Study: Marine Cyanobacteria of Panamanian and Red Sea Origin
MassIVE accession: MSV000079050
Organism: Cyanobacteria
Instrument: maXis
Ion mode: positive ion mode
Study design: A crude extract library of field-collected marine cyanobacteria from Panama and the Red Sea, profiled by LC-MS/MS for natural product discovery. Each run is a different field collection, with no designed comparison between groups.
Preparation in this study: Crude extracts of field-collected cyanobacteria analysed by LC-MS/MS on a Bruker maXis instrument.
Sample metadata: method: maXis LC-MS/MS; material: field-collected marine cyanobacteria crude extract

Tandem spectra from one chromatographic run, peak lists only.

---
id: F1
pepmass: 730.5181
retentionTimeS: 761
ions:
  187.0723: 11
  189.0913: 14
  205.0841: 9
  207.1016: 13
  215.0706: 18
  217.0849: 18
  219.0618: 7
  233.0782: 12
  234.0786: 9
  235.0960: 25
  237.0777: 13
  251.0916: 14
  257.1013: 8
  261.0715: 14
  261.1093: 7
  279.0858: 100
  280.0897: 10
  281.0969: 9
  297.0375: 8
  297.0945: 12
  298.0923: 7
  353.1566: 16
  505.2762: 8
  539.3593: 9
  561.3441: 31
  562.3494: 12
  617.3964: 14
  618.3966: 16
  621.3569: 32
  622.3582: 17
  673.4591: 65
  674.4640: 24
  675.4753: 7
  727.5319: 10
  728.5134: 15
  730.5179: 68

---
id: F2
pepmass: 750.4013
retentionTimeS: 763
ions:
  104.1096: 3
  109.1013: 4
  145.1005: 4
  163.1465: 3
  211.1377: 2
  217.1059: 6
  228.0891: 6
  265.2643: 3
  279.0964: 3
  283.1010: 3
  341.2203: 3
  393.1902: 3
  459.3610: 3
  467.3838: 3
  500.3959: 3
  506.3465: 5
  576.3910: 4
  631.4228: 3
  636.4090: 3
  637.4041: 4
  656.3168: 3
  688.5067: 6
  689.5144: 5
  693.3503: 7
  694.3494: 3
  695.3408: 7
  709.2070: 3
  709.3798: 100
  710.3875: 45
  711.1971: 4
  711.3813: 58
  712.3821: 35
  713.3881: 4
  713.4797: 3
  747.5131: 6
  748.5330: 27

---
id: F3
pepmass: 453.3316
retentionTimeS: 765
ions:
  187.0355: 54
  188.0408: 4
  189.0445: 3
  451.0509: 3
  451.2006: 2
  453.3335: 100

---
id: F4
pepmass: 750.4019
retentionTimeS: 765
ions:
  208.1377: 2
  255.1872: 2
  371.9676: 2
  408.3094: 1
  446.3213: 2
  474.3726: 1
  523.2149: 2
  654.3257: 1
  655.3037: 2
  656.3239: 1
  688.5093: 1
  693.3508: 5
  695.3533: 5
  708.8546: 2
  709.3805: 100
  709.6184: 1
  710.2114: 1
  710.3808: 49
  711.3794: 63
  711.4768: 2
  712.3801: 20
  712.5013: 1
  713.3846: 6
  714.0088: 1
  746.5176: 1
  746.6171: 2
  747.5121: 4
  748.5323: 6

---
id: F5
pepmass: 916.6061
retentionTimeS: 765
ions:
  146.1167: 5
  303.1248: 5
  314.1749: 9
  326.1768: 6
  328.1909: 6
  332.1899: 6
  354.1731: 7
  358.1716: 6
  360.1811: 10
  361.1902: 6
  378.1916: 6
  384.1950: 5
  389.2402: 6
  396.2004: 9
  400.1737: 7
  418.1858: 10
  531.2201: 8
  548.2681: 7
  552.2729: 6
  565.2529: 6
  579.2571: 7
  591.2603: 8
  635.2838: 7
  636.2848: 6
  639.2850: 8
  674.4196: 6
  682.4218: 7
  744.4578: 6
  796.5479: 9
  854.5847: 18
  855.5912: 10
  856.5974: 16
  857.5847: 7
  913.6281: 10
  914.5933: 69
  916.6118: 100

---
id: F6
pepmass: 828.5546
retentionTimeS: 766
ions:
  231.0983: 5
  249.1129: 4
  258.1598: 4
  260.1710: 6
  270.1461: 4
  277.1088: 5
  282.1442: 5
  288.1579: 7
  295.1155: 6
  302.1729: 5
  306.1682: 4
  328.1561: 8
  332.1493: 5
  334.1629: 15
  335.1693: 8
  346.1653: 9
  352.1796: 5
  374.1568: 14
  375.1657: 4
  389.1811: 4
  400.2387: 8
  445.2569: 4
  546.3021: 5
  575.3595: 4
  612.4117: 5
  656.4099: 12
  658.4272: 6
  716.4311: 9
  768.5331: 21
  769.5395: 11
  770.5554: 15
  771.5601: 5
  772.5654: 5
  773.5097: 5
  826.6434: 5
  828.5563: 100

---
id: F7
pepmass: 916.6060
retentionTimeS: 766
ions:
  151.0803: 5
  270.1807: 5
  305.1947: 5
  314.1693: 8
  321.1338: 19
  331.1698: 6
  332.1842: 6
  354.1798: 6
  360.1783: 12
  378.1884: 6
  379.1920: 6
  382.1577: 6
  394.2390: 5
  400.1718: 9
  418.1883: 5
  419.1901: 6
  474.2499: 5
  565.2425: 6
  579.2536: 13
  582.4019: 5
  591.2540: 7
  605.2764: 9
  639.2814: 9
  744.4680: 11
  807.4531: 7
  854.5618: 13
  856.5862: 12
  857.6006: 11
  859.5289: 5
  886.5383: 6
  912.6371: 6
  913.5588: 5
  913.6158: 8
  914.5975: 52
  914.9536: 5
  916.6092: 100

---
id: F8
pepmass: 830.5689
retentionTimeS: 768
ions:
  122.0978: 6
  231.1004: 5
  260.1647: 8
  277.1040: 8
  282.1508: 6
  286.1424: 5
  288.1548: 12
  295.1188: 12
  296.1158: 5
  304.1546: 4
  316.1489: 4
  330.1642: 5
  334.1624: 13
  356.1552: 6
  374.1576: 7
  375.1752: 5
  375.2410: 4
  392.1643: 6
  498.3748: 4
  544.2830: 5
  656.4175: 17
  657.4203: 10
  662.3920: 5
  714.4927: 5
  716.4279: 5
  716.5174: 5
  718.4464: 11
  719.4533: 4
  768.5402: 11
  769.5504: 7
  770.5455: 11
  771.5562: 8
  773.5109: 5
  827.5425: 5
  828.5541: 71
  830.5723: 100

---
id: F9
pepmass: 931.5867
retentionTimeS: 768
ions:
  217.1053: 10
  349.1734: 9
  477.2581: 6
  503.2375: 11
  504.2338: 6
  505.9626: 7
  520.2337: 8
  521.2484: 8
  521.3211: 6
  565.2422: 43
  566.2562: 11
  567.2452: 9
  567.2869: 17
  593.1925: 8
  593.2755: 51
  593.3734: 6
  594.2785: 25
  595.2794: 21
  606.2518: 17
  607.2468: 14
  608.2654: 9
  650.1846: 9
  653.2943: 45
  654.2945: 23
  655.2910: 8
  799.5362: 14
  800.5459: 17
  843.5275: 9
  869.6217: 21
  870.6255: 8
  885.5461: 18
  886.5594: 9
  927.5443: 5
  929.6408: 21
  929.7388: 6
  931.5950: 100

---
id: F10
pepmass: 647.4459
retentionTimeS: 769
ions:
  193.0463: 1
  211.0595: 1
  213.0722: 1
  229.0693: 1
  245.1114: 1
  286.1380: 2
  291.1128: 1
  304.1611: 2
  335.2137: 2
  347.1759: 2
  348.1801: 1
  360.2090: 1
  365.1873: 1
  385.2382: 1
  405.1839: 2
  406.1914: 1
  423.1944: 4
  424.1994: 2
  425.2181: 2
  434.2909: 1
  441.2902: 1
  441.3430: 1
  475.2960: 1
  479.2644: 2
  480.2631: 1
  535.0629: 1
  535.3222: 21
  536.3269: 10
  537.3325: 3
  538.3191: 1
  588.4187: 1
  591.3870: 2
  644.4345: 1
  645.4803: 2
  645.9266: 1
  647.4484: 100

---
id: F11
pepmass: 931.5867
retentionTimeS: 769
ions:
  97.0672: 7
  122.1016: 10
  146.1127: 6
  219.1716: 7
  226.0975: 8
  425.3258: 7
  503.2505: 13
  504.2469: 6
  520.2294: 11
  521.2555: 9
  531.3751: 8
  535.2844: 5
  549.2388: 7
  565.2398: 28
  566.2532: 10
  567.2465: 7
  593.2801: 32
  594.2758: 13
  595.2714: 16
  607.2478: 17
  608.2484: 9
  609.2358: 8
  647.4397: 9
  653.2942: 45
  654.3010: 14
  655.3185: 11
  800.5430: 7
  843.5505: 6
  844.5782: 7
  869.5944: 8
  871.6154: 9
  872.5869: 7
  885.5515: 8
  929.6378: 23
  929.7458: 9
  931.5895: 100

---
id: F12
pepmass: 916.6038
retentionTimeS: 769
ions:
  174.1277: 7
  303.1198: 10
  314.1801: 8
  315.1803: 8
  321.1313: 6
  332.1795: 13
  334.1840: 10
  342.1714: 11
  360.1760: 11
  363.1394: 7
  372.1765: 9
  378.1879: 23
  521.2573: 6
  545.2549: 7
  575.2685: 8
  579.2680: 12
  591.2513: 23
  607.2430: 7
  608.2388: 8
  635.2754: 9
  636.2977: 7
  638.3227: 9
  641.1891: 9
  647.4535: 11
  745.4674: 8
  854.5502: 9
  855.6054: 9
  856.5827: 12
  858.5950: 7
  869.5710: 8
  912.6346: 18
  913.5535: 9
  913.5889: 9
  913.6335: 8
  914.5924: 31
  916.6100: 100

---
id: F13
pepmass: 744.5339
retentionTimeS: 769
ions:
  118.1192: 3
  122.0956: 6
  205.0782: 3
  251.0932: 2
  252.0969: 2
  253.1170: 2
  290.1451: 5
  308.1504: 4
  460.2571: 4
  469.2934: 3
  521.2814: 3
  522.2841: 2
  630.3983: 7
  631.4158: 4
  632.4094: 12
  633.4034: 3
  634.4347: 2
  636.3962: 3
  653.3141: 2
  684.4960: 3
  688.4895: 2
  693.3462: 5
  709.3769: 100
  710.3765: 4
  740.6700: 3
  740.7411: 3
  741.5046: 3
  742.3930: 4
  742.5170: 17
  742.7087: 3
  743.0163: 3
  744.5363: 31

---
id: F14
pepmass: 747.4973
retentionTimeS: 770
ions:
  251.0893: 2
  693.3464: 5
  694.3469: 1
  695.3498: 2
  709.3802: 100
  710.3819: 34
  711.3788: 28
  712.3780: 3
  744.5367: 2
  745.5372: 2
  747.5023: 7

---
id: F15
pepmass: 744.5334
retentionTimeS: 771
ions:
  118.1236: 9
  122.0939: 4
  174.1000: 3
  205.0863: 3
  223.0936: 6
  233.0791: 4
  234.1497: 4
  251.0904: 27
  269.1035: 6
  290.1357: 3
  308.1522: 4
  359.2549: 3
  404.2209: 3
  408.1592: 3
  460.2663: 3
  463.2234: 4
  515.3332: 3
  519.2822: 4
  520.2869: 3
  521.2833: 3
  553.3629: 4
  575.3508: 12
  630.3909: 4
  631.3870: 6
  632.4058: 12
  633.4055: 6
  635.3833: 3
  653.3059: 3
  687.4833: 10
  693.3529: 4
  708.2549: 4
  709.3808: 100
  710.3763: 3
  741.6826: 3
  742.5195: 28
  744.5350: 32

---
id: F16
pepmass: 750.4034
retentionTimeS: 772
ions:
  205.0858: 2
  251.0914: 5
  269.1018: 1
  575.3535: 1
  653.3184: 1
  687.4773: 1
  693.3457: 3
  694.3514: 2
  695.3473: 2
  709.3810: 100
  710.3843: 41
  711.3807: 42
  712.3823: 18
  713.3845: 3
  747.4999: 9
  748.5047: 6

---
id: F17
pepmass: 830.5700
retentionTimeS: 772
ions:
  171.0901: 3
  203.1069: 4
  242.1545: 5
  243.1561: 4
  260.1627: 6
  270.1476: 7
  277.1071: 11
  279.1573: 4
  288.1609: 10
  295.1152: 11
  298.1444: 4
  305.1646: 5
  306.1697: 4
  316.1523: 5
  317.1551: 4
  334.1667: 18
  356.1529: 3
  375.1577: 3
  426.2509: 3
  598.4099: 4
  615.4422: 3
  658.4183: 5
  659.4294: 4
  710.5306: 4
  718.4484: 5
  719.4451: 4
  722.4489: 3
  768.5486: 4
  770.5590: 21
  771.5557: 5
  772.5659: 3
  826.6548: 3
  827.5994: 4
  828.5537: 17
  828.6617: 3
  830.5737: 100

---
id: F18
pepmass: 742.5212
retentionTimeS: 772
ions:
  175.0776: 9
  177.0899: 6
  187.0772: 7
  205.0853: 21
  206.0876: 11
  207.1055: 8
  223.0932: 10
  233.0789: 16
  251.0910: 81
  252.0921: 6
  269.1046: 24
  280.1587: 5
  305.1703: 7
  306.1405: 7
  308.1553: 6
  311.2822: 6
  381.2235: 15
  406.1466: 5
  463.2275: 8
  500.2396: 6
  520.2942: 8
  553.3643: 6
  570.3821: 6
  572.3978: 6
  575.3536: 18
  630.3925: 18
  631.3867: 12
  632.4058: 7
  633.4202: 7
  635.3761: 10
  666.5125: 5
  687.4829: 24
  739.5115: 6
  739.6044: 5
  740.6539: 5
  742.5200: 100

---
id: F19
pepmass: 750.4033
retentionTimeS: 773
ions:
  205.0860: 2
  233.0811: 1
  251.0923: 8
  252.0951: 1
  269.1006: 1
  463.2288: 1
  575.3552: 2
  576.3619: 1
  635.3771: 1
  687.4795: 2
  693.3492: 4
  694.3525: 2
  695.3497: 2
  696.3484: 1
  709.3826: 100
  710.3856: 44
  711.3815: 48
  712.3841: 18
  713.3854: 3
  747.5026: 11
  748.5081: 7
  750.4036: 1

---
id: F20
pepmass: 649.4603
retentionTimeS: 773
ions:
  136.0468: 2
  147.1175: 4
  149.0580: 3
  167.0691: 2
  177.0566: 5
  193.0565: 3
  195.0676: 4
  207.1377: 2
  213.0760: 15
  213.1125: 2
  231.0879: 2
  286.1475: 2
  291.1134: 4
  294.0672: 2
  347.1783: 5
  361.1938: 3
  363.1739: 3
  364.1879: 2
  365.1910: 2
  396.8542: 2
  423.1951: 6
  424.2053: 2
  425.2055: 3
  441.2943: 4
  477.3185: 13
  478.3231: 2
  535.3230: 11
  536.3303: 5
  537.3336: 7
  538.3548: 3
  589.4425: 7
  590.4466: 4
  591.4415: 2
  592.3931: 2
  647.4529: 66
  649.4655: 100

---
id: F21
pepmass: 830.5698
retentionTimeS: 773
ions:
  202.1291: 4
  236.1463: 4
  242.1538: 5
  249.1132: 4
  259.1052: 5
  260.1567: 5
  270.1480: 7
  277.1085: 19
  286.1432: 5
  288.1622: 7
  295.1137: 16
  298.1432: 4
  306.1696: 5
  316.1557: 9
  328.1479: 3
  332.1480: 6
  334.1634: 10
  335.1701: 5
  337.1224: 4
  352.1737: 9
  366.2309: 4
  374.1609: 4
  486.2798: 7
  580.4235: 6
  656.4268: 4
  658.4256: 11
  710.5281: 6
  718.4507: 4
  719.4335: 6
  753.5690: 5
  769.5502: 4
  770.5546: 14
  771.5553: 9
  772.5580: 4
  828.5616: 24
  830.5767: 100

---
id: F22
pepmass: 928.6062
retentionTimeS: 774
ions:
  198.0822: 8
  298.1761: 7
  308.1599: 9
  326.1709: 19
  344.1866: 10
  347.2236: 8
  372.1795: 15
  383.2486: 8
  390.1922: 19
  408.2050: 8
  479.2432: 10
  521.2501: 15
  565.2404: 29
  566.2435: 16
  587.2220: 8
  591.1641: 7
  593.2752: 24
  594.2827: 10
  646.2331: 7
  647.2481: 9
  653.2965: 31
  654.2960: 12
  696.4603: 8
  799.5461: 7
  817.5516: 8
  868.5872: 10
  869.6135: 16
  870.5837: 17
  873.6161: 8
  875.6714: 8
  885.5183: 9
  885.5599: 8
  925.5916: 17
  925.6562: 13
  926.6556: 8
  928.6089: 100

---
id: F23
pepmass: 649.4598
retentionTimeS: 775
ions:
  147.1195: 3
  177.0546: 4
  185.0827: 3
  193.0482: 6
  195.0613: 8
  196.0692: 3
  212.0613: 3
  213.0743: 14
  214.0840: 5
  231.0908: 3
  251.0442: 3
  291.1126: 5
  347.1731: 7
  348.1795: 3
  363.1772: 3
  364.1788: 3
  366.1920: 3
  385.2246: 3
  406.2054: 3
  407.1886: 3
  423.1982: 5
  424.2089: 3
  425.2231: 4
  441.2970: 5
  442.3103: 6
  477.3207: 11
  479.3260: 4
  535.3210: 10
  536.3224: 3
  537.3428: 12
  589.4429: 12
  590.4448: 5
  592.3967: 4
  645.5663: 3
  647.4504: 100
  649.4631: 79

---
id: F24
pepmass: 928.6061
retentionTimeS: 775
ions:
  121.0643: 4
  122.0964: 6
  290.1650: 4
  326.1800: 6
  327.1913: 4
  344.1867: 9
  354.1729: 4
  372.1843: 14
  373.1775: 7
  390.1938: 21
  408.1981: 5
  503.2432: 6
  503.2967: 4
  561.2357: 5
  563.3666: 7
  565.2401: 15
  566.2521: 5
  593.2734: 7
  594.2802: 7
  595.2690: 4
  606.2562: 4
  610.3081: 4
  653.2928: 9
  654.3015: 9
  696.4500: 4
  756.4629: 5
  757.4624: 4
  799.5551: 7
  808.5514: 6
  868.5899: 18
  869.5902: 9
  870.6069: 4
  924.5112: 4
  925.6401: 5
  926.6353: 4
  928.6100: 100

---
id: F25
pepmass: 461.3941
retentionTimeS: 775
ions:
  461.3970: 100

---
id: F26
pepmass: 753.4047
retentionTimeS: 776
ions:
  269.1028: 1
  653.3145: 2
  654.3152: 1
  655.3115: 2
  693.3489: 7
  694.3492: 3
  695.3527: 4
  696.3470: 1
  709.3810: 100
  710.3842: 62
  711.3804: 82
  712.3829: 33
  713.3859: 9
  714.3877: 2
  749.5044: 3
  750.4103: 1
  751.5225: 1

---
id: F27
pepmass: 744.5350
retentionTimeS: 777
ions:
  177.0907: 3
  187.0750: 6
  189.0908: 4
  205.0872: 11
  215.0715: 6
  223.0964: 11
  233.0840: 24
  234.0833: 4
  251.0934: 49
  252.0954: 11
  262.1439: 5
  269.1027: 46
  270.1055: 7
  290.1406: 6
  305.1686: 5
  308.1513: 19
  463.2278: 6
  515.3339: 6
  520.2840: 3
  572.3942: 9
  573.3986: 3
  575.3580: 13
  576.3667: 4
  627.4603: 4
  628.4688: 4
  632.4117: 9
  633.4221: 5
  635.3738: 4
  682.5059: 3
  684.5171: 15
  685.5194: 5
  687.4785: 20
  688.4838: 13
  709.3806: 76
  742.5289: 12
  744.5410: 100

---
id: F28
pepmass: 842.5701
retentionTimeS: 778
ions:
  119.1226: 4
  146.1193: 3
  213.1230: 4
  254.1545: 6
  271.2418: 4
  272.1607: 5
  274.1412: 3
  282.1454: 5
  284.1631: 4
  300.1624: 6
  318.1666: 8
  328.1533: 4
  343.1867: 3
  346.1668: 17
  347.1710: 7
  364.1754: 6
  365.1718: 4
  498.2816: 6
  523.2817: 3
  585.4444: 3
  586.4943: 5
  587.5026: 5
  610.4021: 5
  670.4285: 6
  671.4179: 5
  723.5512: 3
  730.4526: 5
  775.5356: 4
  782.4479: 4
  782.5532: 16
  783.5576: 7
  839.6147: 4
  839.6880: 6
  840.6069: 5
  840.6647: 9
  842.5761: 100

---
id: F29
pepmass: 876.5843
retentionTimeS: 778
ions:
  533.2562: 6
  534.2599: 12
  535.2612: 3
  592.2674: 5
  593.2750: 20
  594.2796: 30
  595.2834: 12
  596.2793: 4
  871.5751: 4
  872.5795: 100
  873.5812: 68
  874.5852: 19
  876.5881: 1

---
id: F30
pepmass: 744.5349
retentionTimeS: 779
ions:
  177.0876: 3
  189.0914: 3
  205.0875: 4
  206.0921: 3
  217.1228: 3
  233.0799: 7
  244.1328: 4
  251.0925: 48
  252.0970: 5
  262.1454: 4
  269.1021: 16
  280.1548: 3
  290.1410: 4
  291.0778: 3
  308.1522: 10
  381.2310: 3
  400.2489: 3
  463.2346: 7
  553.3668: 3
  553.3986: 3
  571.3672: 3
  572.3939: 10
  575.3546: 6
  632.4158: 8
  633.4187: 7
  635.3760: 3
  683.4999: 4
  684.5190: 21
  685.5220: 8
  686.5235: 3
  687.4836: 5
  687.5507: 3
  688.4911: 4
  709.3823: 35
  742.5260: 17
  744.5395: 100
